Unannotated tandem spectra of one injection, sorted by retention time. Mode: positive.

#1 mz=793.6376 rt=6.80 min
above 30% of base peak: m/z 112.0213, 167.1902, 184.0712, 247.1320, 465.3332, 603.3909, 635.3807, 789.5056, 790.4871, 790.5499, 791.4887
10-30%: m/z 194.1182, 253.2054, 435.3249, 459.3225, 461.3002, 461.3440, 601.4181

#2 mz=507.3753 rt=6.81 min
above 30% of base peak: m/z 107.0892, 125.0987, 135.1272, 149.1353, 160.0871, 162.0695, 167.0899, 183.8245, 199.1429, 231.2042, 235.1303, 237.2133, 243.1504, 261.1232, 335.1911, 368.0747, 415.6805, 505.3398

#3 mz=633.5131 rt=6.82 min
above 30% of base peak: m/z 299.1899, 333.1680, 353.2671, 630.4078, 631.4135

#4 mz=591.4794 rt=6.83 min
above 30% of base peak: m/z 411.3613, 589.4274
10-30%: m/z 412.3665
below 10%: m/z 107.0494, 123.1174, 135.0837, 135.1169, 145.1022, 157.1023, 159.1133, 267.1511, 297.8858, 317.1718, 413.3683, 429.3743, 430.3779, 588.4028, 589.3110

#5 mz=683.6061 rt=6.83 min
above 30% of base peak: m/z 353.2664, 681.4290
10-30%: m/z 91.0536, 147.0842, 325.1895, 354.2689, 417.2294, 495.3572
below 10%: m/z 105.0693, 137.1026, 251.1244, 275.1563, 311.2530, 349.2661, 539.3594, 665.4417, 680.4551, 680.4681

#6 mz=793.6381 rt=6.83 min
above 30% of base peak: m/z 166.1992, 184.0693, 188.1308, 213.1074, 227.1283, 292.2124, 293.1411, 390.2558, 429.2769, 433.1493, 437.2852, 465.3322, 466.3332, 467.3278, 739.4866, 789.5411, 790.5104, 791.5045

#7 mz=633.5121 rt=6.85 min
above 30% of base peak: m/z 132.9218, 161.1448, 317.1690, 333.1653, 335.1865, 347.2056, 349.2636, 353.2676, 359.2177, 361.1920, 518.3610, 518.8909, 630.3934, 631.4189
10-30%: m/z 154.1241, 216.1313, 278.1895, 491.3191

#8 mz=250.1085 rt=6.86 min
above 30% of base peak: m/z 176.0614, 177.0692, 178.0801, 203.0710, 204.0787, 232.0752
10-30%: m/z 129.0394, 130.0715, 150.0403, 151.0535, 152.0582, 153.0703, 155.0576, 179.0580, 202.0660, 205.0829, 220.0706, 233.0775

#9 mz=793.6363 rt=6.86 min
above 30% of base peak: m/z 159.1162, 169.1061, 184.0717, 247.9737, 252.1875, 305.0987, 431.2675, 433.2892, 434.2902, 435.3042, 437.2814, 437.3317, 467.2975, 491.3224, 568.3188, 728.4968, 791.5018, 791.5366

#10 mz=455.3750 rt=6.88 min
above 30% of base peak: m/z 79.9799, 92.9842, 119.1028, 132.0864, 133.1032, 137.0598, 147.1143, 209.0485, 211.2086, 215.8188, 257.2402, 280.1966, 288.1714, 311.2007, 396.4346, 413.2924, 441.3229, 452.3062

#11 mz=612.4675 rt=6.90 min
above 30% of base peak: m/z 203.0484, 279.2325, 321.2303, 345.2079, 609.4087, 610.3954
10-30%: m/z 111.0555, 158.8709, 185.1674, 191.1106, 197.0807, 317.1664, 319.1718, 362.2997, 384.2463, 489.2898, 554.2968, 566.4446

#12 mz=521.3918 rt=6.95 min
above 30% of base peak: m/z 121.0966, 133.0640, 143.0818, 163.0787, 185.1263, 189.0867, 203.0201, 221.1445, 282.9358, 311.2548, 312.1026, 354.3451, 395.2133, 443.2002, 473.2746, 479.2068, 519.3300, 519.3586

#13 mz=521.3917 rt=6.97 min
above 30% of base peak: m/z 123.0839, 154.0551, 163.1169, 166.9898, 169.0390, 176.1497, 189.1880, 215.1328, 249.1464, 267.1311, 283.2606, 313.2702, 323.2812, 458.3356, 495.4886, 499.9872, 518.3522, 519.3746

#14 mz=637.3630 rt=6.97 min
above 30% of base peak: m/z 133.1008, 147.1155, 227.0465, 227.1764, 239.1491, 337.0233, 393.0896, 525.1790, 581.2426, 634.4289, 635.4130, 635.4304, 635.4404
10-30%: m/z 394.0892, 582.2473, 617.3497, 634.4501, 634.4625

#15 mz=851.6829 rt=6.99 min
above 30% of base peak: m/z 95.0898, 105.0693, 109.1011, 142.1248, 163.1447, 203.0569, 385.2202, 425.1807, 435.2432, 467.3104, 505.3164, 507.3822, 683.6230, 729.4495, 759.1233, 808.0230, 848.4666, 848.5322

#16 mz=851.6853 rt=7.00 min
above 30% of base peak: m/z 182.0600, 192.9562, 283.0150, 284.3456, 302.1704, 325.2564, 389.2397, 393.2113, 439.2859, 577.3272, 589.4769, 605.4183, 663.4240, 693.4479, 725.4694, 848.5137, 849.5477, 849.6011

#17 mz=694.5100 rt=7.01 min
above 30% of base peak: m/z 691.3649, 691.4238, 692.3654
10-30%: m/z 691.4614, 692.4489
below 10%: m/z 188.1007, 191.1429, 210.0816, 307.1511, 366.1363, 379.2755, 447.9346, 541.3466, 553.3962, 579.3734, 613.2427, 637.4059, 692.0087

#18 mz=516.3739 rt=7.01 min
above 30% of base peak: m/z 456.3148, 513.3520, 513.4327, 514.3546
10-30%: m/z 60.9456, 99.0491, 186.0282, 203.1106, 203.1872, 257.2876, 261.1081, 261.1386, 321.2397, 384.1631, 386.6732, 400.3117, 455.2973, 480.7137

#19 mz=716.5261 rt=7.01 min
above 30% of base peak: m/z 418.2197, 577.3961, 713.4565, 714.4577
10-30%: m/z 209.1229, 227.1341, 321.1747, 347.2127, 417.2197, 521.3584, 527.3271, 633.4609, 634.4623, 647.3478, 681.4590, 683.4459, 697.4666, 714.3971

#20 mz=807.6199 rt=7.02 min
above 30% of base peak: m/z 184.0718, 185.0748, 309.1408, 353.2489, 364.1858, 453.2744, 477.3364, 505.3171, 523.4664, 531.3120, 735.3879, 803.4777, 803.5461, 804.4653, 804.5048, 804.5467, 805.5058, 805.5521

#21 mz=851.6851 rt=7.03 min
above 30% of base peak: m/z 125.0009, 152.0808, 184.0714, 198.1230, 259.1283, 295.1123, 423.3120, 455.3100, 501.3404, 505.3394, 507.3414, 589.4719, 655.4515, 665.4555, 767.4686, 848.5324, 849.4864, 849.5551

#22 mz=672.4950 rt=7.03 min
above 30% of base peak: m/z 157.1083, 165.0527, 191.9976, 195.0697, 215.1326, 245.1466, 251.1307, 311.1371, 347.1773, 353.2752, 363.2455, 365.1240, 439.3154, 515.3274, 668.6951, 669.4346, 669.5245, 670.4389

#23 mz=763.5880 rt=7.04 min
above 30% of base peak: m/z 113.9129, 118.0589, 157.1008, 193.1166, 228.1333, 273.1922, 275.1530, 334.6525, 351.1219, 365.1382, 692.3734, 694.9547, 717.5145, 718.5093, 759.5155, 760.4829, 761.4480, 761.5016

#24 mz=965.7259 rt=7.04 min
above 30% of base peak: m/z 149.0975, 331.1875, 333.1969, 362.1397, 394.1308, 421.2289, 485.3686, 488.4621, 491.3276, 495.3314, 496.3234, 511.3588, 623.3796, 823.4759, 961.5420, 961.6347, 962.6415, 963.6123

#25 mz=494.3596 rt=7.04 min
above 30% of base peak: m/z 125.1009, 175.1149, 183.0603, 319.2214, 351.2514, 381.2781, 424.2861, 439.3130, 491.3311, 492.3395
10-30%: m/z 169.0466, 218.1091, 275.2454, 313.2734, 328.7565, 353.2678, 423.3130, 475.3489

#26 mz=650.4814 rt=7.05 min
above 30% of base peak: m/z 96.1126, 109.1025, 175.1115, 195.0982, 201.1320, 211.1382, 261.1524, 319.2253, 337.1409, 423.3081, 503.3278, 507.3599, 535.3696, 584.3224, 647.3373, 647.4334, 648.3542, 648.4428

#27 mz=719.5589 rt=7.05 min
above 30% of base peak: m/z 199.1151, 226.9488, 616.4044, 650.4227, 650.9155, 715.5176, 717.4938
10-30%: m/z 175.1404, 177.1303, 267.1264, 267.1507, 392.2268, 401.2289, 419.2345, 684.9659, 715.4096, 716.4507, 717.9677

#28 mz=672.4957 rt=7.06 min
above 30% of base peak: m/z 175.1009, 179.0809, 227.1215, 242.9487, 347.2564, 357.2336, 401.2415, 433.3386, 453.3345, 542.8384, 636.3995, 641.4348, 649.8911, 668.4562, 669.4461, 669.4544, 670.4340, 670.8676

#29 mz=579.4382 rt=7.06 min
above 30% of base peak: m/z 193.1251, 267.1258, 323.1364, 577.4112
10-30%: m/z 143.0820, 145.0999, 149.1049, 171.0981, 172.1219, 194.1212, 204.0757, 306.7476, 307.0994, 313.2766, 359.0739, 576.4024, 576.8749, 577.3324

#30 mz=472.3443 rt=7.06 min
above 30% of base peak: m/z 313.2802, 469.3410, 472.3505
10-30%: m/z 107.9838, 109.1025, 125.0608, 134.8640, 159.1218, 181.0849, 183.1513, 199.0955, 294.6789, 314.2798, 335.2170, 350.2435, 393.2475, 453.3299, 469.2855

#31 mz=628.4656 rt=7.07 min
above 30% of base peak: m/z 173.1380, 195.1030, 281.1412, 291.1934, 317.1737, 327.2582, 357.2682, 389.2562, 447.2901, 451.3039, 563.3988, 602.6866, 606.0745, 611.4304, 625.3962, 625.4594, 626.3541, 626.4116

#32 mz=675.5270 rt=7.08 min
above 30% of base peak: m/z 672.4297, 672.9321, 673.4237, 673.4479
10-30%: m/z 139.0737, 159.1193, 181.1209, 227.1171, 263.1289, 313.2699, 333.2007, 351.2971, 363.2213, 365.1371, 393.2207, 403.2311, 419.2182, 657.4504

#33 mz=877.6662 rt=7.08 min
above 30% of base peak: m/z 184.0716, 283.0186, 309.1935, 357.9062, 381.1913, 417.3078, 437.2463, 473.3739, 477.2280, 543.2224, 594.5034, 595.3199, 597.3626, 625.4069, 874.5702, 875.5574, 875.5758, 875.5995

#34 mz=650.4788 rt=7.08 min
above 30% of base peak: m/z 283.2598, 647.4703, 648.3889, 648.4668
10-30%: m/z 95.0840, 177.1274, 179.1791, 211.0937, 213.1596, 227.1257, 281.1491, 303.1739, 337.1017, 375.2504, 444.4359, 601.2035, 648.3428, 648.7879

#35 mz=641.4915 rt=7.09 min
above 30% of base peak: m/z 606.3937, 606.8942, 639.4167, 639.4573
10-30%: m/z 141.1309, 191.1100, 313.2710, 315.2369, 319.1841, 345.2039, 401.2171, 435.3372, 575.3660, 607.3975, 607.9068, 623.4066, 638.4557, 639.9338

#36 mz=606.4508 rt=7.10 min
above 30% of base peak: m/z 102.0661, 283.2600, 543.3798, 603.4288, 604.4329
10-30%: m/z 157.0832, 169.9604, 223.1033, 245.2006, 321.2567, 349.1635, 392.6515, 477.3667, 537.4053, 551.3817, 591.4586, 603.5204, 604.3311

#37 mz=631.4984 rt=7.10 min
above 30% of base peak: m/z 628.4097, 628.9102, 629.4114
10-30%: m/z 127.1061, 157.1016, 170.9521, 333.1644, 375.2013, 389.2563, 447.2910, 473.3130, 563.3832, 627.4177, 629.2016, 629.9124
below 10%: m/z 345.2183, 513.3652, 618.8297

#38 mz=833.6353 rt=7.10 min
above 30% of base peak: m/z 184.0761, 359.2201, 365.1340, 551.3078, 815.4600
10-30%: m/z 128.9489, 163.1176, 307.1797, 335.1726, 367.2165, 428.2282, 493.3185, 521.3466, 573.4749, 579.3280, 623.3262, 645.4414, 743.7183

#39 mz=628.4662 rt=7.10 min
above 30% of base peak: m/z 75.0812, 217.0324, 283.2631, 359.2201, 367.3347, 373.2581, 375.1844, 417.2617, 421.3379, 427.3481, 439.3619, 447.2907, 449.3088, 485.3210, 563.3750, 625.3835, 625.4768, 626.4852

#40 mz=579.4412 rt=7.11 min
above 30% of base peak: m/z 125.0932, 267.1155, 301.2159, 576.3646, 577.3893
10-30%: m/z 97.0446, 109.1023, 160.1235, 190.1188, 197.0495, 268.1522, 283.0192, 285.2784, 361.1864, 475.3528, 483.3573, 517.3785, 533.3857

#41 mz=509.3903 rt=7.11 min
above 30% of base peak: m/z 197.0799, 313.2750, 507.3606
10-30%: m/z 92.0639, 108.0931, 121.0418, 146.8936, 164.0755, 165.0959, 188.1225, 215.0887, 223.1686, 231.1229, 254.1129, 258.1814, 314.2909, 455.3245, 499.2663

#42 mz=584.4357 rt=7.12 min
above 30% of base peak: m/z 135.1157, 139.1136, 152.1187, 160.8819, 261.1432, 283.1584, 286.1190, 313.2735, 327.2881, 401.2756, 415.7657, 421.3370, 469.3330, 491.0101, 515.3557, 526.3494, 581.4073, 582.3951

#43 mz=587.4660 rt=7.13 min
above 30% of base peak: m/z 584.3807, 584.8831, 585.3855
10-30%: m/z 585.8890
below 10%: m/z 137.1318, 200.1544, 215.0889, 224.8474, 331.1632, 334.1507, 351.2524, 352.1848, 375.2204, 481.2418, 555.1943, 583.1159, 584.4689, 585.4515

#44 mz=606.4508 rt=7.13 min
above 30% of base peak: m/z 603.4434, 604.4465
below 10%: m/z 191.1101, 261.1071, 267.1570, 275.2157, 279.0765, 305.1670, 325.1721, 365.1312, 365.2798, 434.2618, 481.4119, 540.3759, 561.4012, 603.5574, 603.8530, 604.3864

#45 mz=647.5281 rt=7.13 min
above 30% of base peak: m/z 97.0664, 175.0587, 185.0830, 186.0935, 189.1222, 229.1591, 233.0280, 240.1268, 262.1042, 279.2451, 302.1845, 371.1983, 447.3001, 573.3754, 606.3879, 614.9037, 644.4413, 645.4395

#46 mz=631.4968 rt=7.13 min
above 30% of base peak: m/z 203.1911, 333.2254, 335.1778, 389.2939, 563.3659, 589.3538, 628.3931, 628.4265, 629.4236, 629.4341
10-30%: m/z 161.1443, 196.0653, 277.1410, 357.7897, 383.1884, 403.2950, 502.3017, 628.4959

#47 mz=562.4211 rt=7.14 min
above 30% of base peak: m/z 261.1436, 559.4117, 560.4191
10-30%: m/z 207.1351, 235.1294, 261.1714, 263.1660, 419.2439, 522.3822, 525.3750, 559.1177
below 10%: m/z 133.0857, 251.1213, 294.1771, 313.2701, 355.2838, 479.3984, 560.0123

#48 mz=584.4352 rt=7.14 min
above 30% of base peak: m/z 95.0907, 99.0433, 109.8452, 139.0386, 213.0117, 235.0999, 257.0423, 261.1497, 283.2647, 286.1460, 333.0721, 430.2970, 547.3461, 565.4045, 567.4078, 576.1168, 581.3994, 582.4122

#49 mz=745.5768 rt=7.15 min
above 30% of base peak: m/z 105.0713, 133.1099, 173.0988, 181.1490, 189.1660, 305.1126, 331.1442, 403.2533, 463.2523, 477.2456, 503.3243, 504.3496, 505.3493, 538.4010, 718.6838, 741.5067, 742.4796, 743.4800

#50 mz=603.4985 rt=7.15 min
above 30% of base peak: m/z 93.0685, 159.1037, 170.0669, 171.0990, 175.0692, 181.1169, 219.1387, 228.1407, 256.1291, 274.1376, 292.1502, 310.1839, 351.1668, 489.3372, 503.3497, 542.3461, 567.3679, 601.4114

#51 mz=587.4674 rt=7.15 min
above 30% of base peak: m/z 584.3802, 584.8818, 585.3828, 585.8951
10-30%: m/z 133.1053, 145.1109, 213.1133, 245.1884, 259.0643, 261.1496, 263.0967, 275.1696, 318.2204, 319.1830, 355.2533, 379.0936, 420.9802, 560.4641

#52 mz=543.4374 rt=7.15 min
above 30% of base peak: m/z 540.3536, 540.8568, 541.3545
10-30%: m/z 136.0813, 177.0999, 231.1196, 235.1030, 540.2419, 541.8571
below 10%: m/z 118.0892, 149.0945, 152.0672, 209.1059, 287.1507, 333.2391, 379.7059, 483.3385, 539.3688

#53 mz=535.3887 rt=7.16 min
above 30% of base peak: m/z 189.1660, 195.1170, 211.0968, 234.1222, 263.1742, 276.0874, 277.1424, 305.2029, 321.2336, 413.2152, 465.3224, 475.3172, 495.3468, 517.3655, 532.3585, 532.8445, 533.3495, 533.3723

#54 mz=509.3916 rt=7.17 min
above 30% of base peak: m/z 97.1014, 111.0824, 120.0593, 135.1156, 145.1019, 195.0699, 197.0796, 253.1026, 275.2617, 313.2743, 319.2262, 335.2585, 453.3506, 506.3634, 507.3362, 507.3456
10-30%: m/z 119.0874, 435.3230

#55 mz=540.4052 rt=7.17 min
above 30% of base peak: m/z 99.0986, 110.0974, 133.0777, 153.0987, 167.1078, 188.1007, 195.0973, 209.1114, 243.1384, 269.1392, 313.2774, 388.7916, 473.3521, 505.5109, 522.2660, 524.4132, 537.3547, 537.3723

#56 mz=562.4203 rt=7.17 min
above 30% of base peak: m/z 559.4171, 560.4213
below 10%: m/z 102.0661, 126.0479, 133.0928, 142.9652, 235.1305, 253.1046, 261.1423, 292.1985, 293.2090, 301.2163, 308.1906, 382.7768, 465.3318, 489.3427, 542.4437, 558.8547

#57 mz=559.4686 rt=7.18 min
above 30% of base peak: m/z 301.2122, 557.3820
10-30%: m/z 95.0451, 107.0824, 143.0865, 163.1141, 173.1379, 175.1535, 227.1267, 233.1183, 251.1305, 261.1449, 291.2035, 302.2127, 313.2737, 333.1602, 408.2699, 557.3279

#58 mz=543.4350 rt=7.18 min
above 30% of base peak: m/z 540.3538, 540.8589, 541.3528
10-30%: m/z 94.0976, 95.0845, 107.0859, 109.0670, 137.9620, 145.1048, 167.1001, 285.0737, 318.1860, 406.2874, 414.3515, 483.3420, 528.3413, 533.2297, 540.7962

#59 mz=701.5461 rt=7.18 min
above 30% of base peak: m/z 256.8476, 289.1304, 302.2154, 361.2338, 367.2052, 371.2191, 377.2271, 379.2548, 401.2418, 403.2409, 407.2333, 419.2281, 431.2788, 434.2242, 547.3558, 618.3401, 656.4510, 699.4409

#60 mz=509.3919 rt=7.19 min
above 30% of base peak: m/z 107.0867, 121.0659, 135.0808, 195.0628, 197.0769, 239.2379, 257.2427, 313.2724, 319.2258, 441.2133, 455.3181, 507.3329
10-30%: m/z 147.1190, 157.0893, 161.1315, 344.2657, 491.3356, 506.3708

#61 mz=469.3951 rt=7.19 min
above 30% of base peak: m/z 97.0661, 121.0627, 124.1130, 129.0911, 133.1028, 150.0702, 157.0849, 175.1426, 177.1643, 213.1113, 381.1637, 395.7783, 399.2833, 400.0664, 465.3389, 466.3098, 466.3409, 467.3003

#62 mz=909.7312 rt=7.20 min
above 30% of base peak: m/z 441.2138, 442.2210, 477.3024, 481.3512, 509.3516, 905.5978, 906.5755, 907.6039
10-30%: m/z 177.0860, 211.0915, 273.1574, 383.2216, 452.2940, 482.3403, 483.3654, 505.3243, 627.5913, 841.5543

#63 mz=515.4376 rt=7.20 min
above 30% of base peak: m/z 202.1213, 239.2373, 248.1222, 257.2502, 258.2527, 275.2456, 347.2147, 404.2058, 481.3546, 498.3392, 513.3544
10-30%: m/z 95.0826, 109.0657, 114.0594, 119.0417, 228.1256, 304.1958, 473.8884

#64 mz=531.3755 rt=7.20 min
above 30% of base peak: m/z 95.0877, 107.0844, 135.0808, 157.1031, 191.0714, 219.0648, 220.0662, 233.8329, 263.1624, 275.0792, 321.2397, 371.2629, 419.2634, 449.2990, 489.3937, 529.2648, 529.3612, 529.4175

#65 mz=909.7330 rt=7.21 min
above 30% of base peak: m/z 179.1066, 211.1546, 227.1223, 229.1617, 231.1245, 263.1644, 377.2222, 441.2259, 451.3231, 522.3218, 523.3575, 577.3152, 679.4470, 905.6125, 907.5797, 907.5968, 907.6172, 907.6848

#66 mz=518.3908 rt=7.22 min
above 30% of base peak: m/z 515.3884, 516.3925
10-30%: m/z 209.0803, 479.3416, 516.3342
below 10%: m/z 161.0181, 219.1617, 249.1211, 295.2270, 314.2879, 318.1742, 345.2482, 434.2369, 451.3051, 457.3183, 457.3810, 458.3276, 478.3382

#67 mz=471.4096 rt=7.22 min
above 30% of base peak: m/z 65.8872, 110.1079, 178.1186, 218.9116, 230.1501, 279.3315, 282.0200, 301.2139, 321.7418, 329.2109, 332.7744, 336.2404, 408.6760, 418.3647, 469.3143, 469.3245, 469.3456, 469.3541

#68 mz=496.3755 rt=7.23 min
above 30% of base peak: m/z 95.0490, 123.0846, 139.0830, 171.0997, 226.9489, 243.1174, 259.1633, 313.2744, 321.2318, 372.2600, 381.2731, 398.2787, 457.3292, 479.3383, 481.3503, 489.5259, 493.3507, 494.3333

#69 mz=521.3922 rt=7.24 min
above 30% of base peak: m/z 209.0768, 211.0942, 313.2736
10-30%: m/z 123.0851, 210.0777, 212.0973, 267.1245, 313.3155, 518.3362, 518.8391, 519.3663
below 10%: m/z 60.0193, 123.0696, 230.8353, 251.1274, 268.1393, 283.9031, 335.2531

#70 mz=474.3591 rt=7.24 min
above 30% of base peak: m/z 471.3630, 472.3653
10-30%: m/z 349.2639
below 10%: m/z 159.1135, 167.1438, 213.1624, 217.0266, 217.1966, 265.8842, 307.7683, 309.3821, 320.2310, 329.8605, 360.1027, 382.1079, 416.0777, 432.3781, 453.3591

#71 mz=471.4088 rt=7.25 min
above 30% of base peak: m/z 107.0948, 119.0914, 127.1218, 134.1050, 175.1480, 183.1133, 195.1112, 207.1721, 219.1999, 235.1393, 277.1686, 287.1418, 313.2205, 321.1961, 329.1711, 444.2555, 461.4865, 469.3692

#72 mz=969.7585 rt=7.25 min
above 30% of base peak: m/z 95.0878, 120.1008, 129.9852, 206.1230, 211.0975, 421.2825, 515.3428, 521.3499, 523.3604, 524.3622, 530.2857, 545.3424, 545.4002, 605.4918, 659.4145, 965.6605, 966.6270, 967.6264

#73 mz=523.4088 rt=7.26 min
above 30% of base peak: m/z 211.0939, 313.2704, 521.3455
10-30%: m/z 103.0779, 109.0982, 209.0802, 212.0949, 267.1149, 314.2751, 335.2538, 521.2801, 521.4286
below 10%: m/z 100.0251, 137.1316, 145.8590, 225.1574, 413.5057, 520.3843

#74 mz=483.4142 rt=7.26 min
above 30% of base peak: m/z 481.3581
10-30%: m/z 91.0516, 99.0431, 107.0515, 110.1078, 157.0977, 163.1039, 165.1649, 171.0992, 191.0796, 197.0771, 210.1564, 242.1739, 289.1810, 325.7057, 351.3340, 397.2791, 479.8593

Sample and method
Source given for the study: LapTop
Acquired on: maXis
Study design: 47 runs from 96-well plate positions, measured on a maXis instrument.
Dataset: LapTop v2
